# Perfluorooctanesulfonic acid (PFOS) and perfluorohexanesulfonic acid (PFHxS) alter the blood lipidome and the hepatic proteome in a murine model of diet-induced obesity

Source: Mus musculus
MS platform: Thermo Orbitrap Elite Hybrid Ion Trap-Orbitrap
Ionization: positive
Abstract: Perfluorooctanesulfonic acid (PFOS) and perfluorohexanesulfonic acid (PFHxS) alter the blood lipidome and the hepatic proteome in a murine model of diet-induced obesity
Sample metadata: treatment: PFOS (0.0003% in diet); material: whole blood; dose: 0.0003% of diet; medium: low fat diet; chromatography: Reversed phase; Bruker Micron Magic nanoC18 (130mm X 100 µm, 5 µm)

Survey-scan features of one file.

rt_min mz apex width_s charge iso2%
2.21 501.078 1.8e6 22 1 18
2.21 391.064 1.4e6 22 2 -
2.21 563.124 1.4e6 50 1 -
2.21 537.150 1.3e6 38 1 23
2.21 549.616 7.7e5 15 2 -
2.21 649.115 7.6e5 19 1 23
2.21 539.210 7.2e5 51 - -
2.21 621.102 6.1e5 19 1 30
2.21 427.059 6.1e5 26 - -
2.21 362.071 4.1e5 22 2 -
2.21 554.626 3.2e5 15 - -
2.21 545.116 2.4e5 16 - -
2.21 576.611 2.2e5 12 - -
2.26 547.084 5.1e5 22 - -
2.26 515.094 2.2e5 14 - -
2.32 575.096 4.5e6 24 1 22
2.32 478.329 3.5e5 30 - -
2.32 470.994 2.2e5 18 - -
2.32 487.025 1.3e5 15 - -
2.38 353.040 3.4e5 21 - -
2.38 378.265 1.5e5 15 - -
2.38 351.091 9.6e4 15 - -
2.44 415.253 4.0e4 11 - -
2.78 365.105 2.9e5 40 1 1
2.78 393.297 6.6e4 18 1 -
2.78 393.083 1.9e4 30 1 15
2.85 467.102 8.4e4 21 1 14
2.85 495.063 1.5e4 31 1 -
3.00 851.251 2.2e4 30 1 40
3.00 1075.305 2.0e4 26 - -
3.00 1221.345 1.8e4 26 1 62
3.00 1146.325 1.7e4 26 1 95
3.10 536.165 6.0e4 38 1 22
3.10 1072.307 3.8e4 26 1 87
3.10 850.251 3.2e4 30 - -
3.34 1037.270 3.1e4 33 1 81
3.34 1111.288 1.8e4 33 1 89
4.23 1037.270 2.1e4 32 1 79
10.90 430.888 1.8e4 9 1 75
12.29 430.888 1.7e4 10 1 70
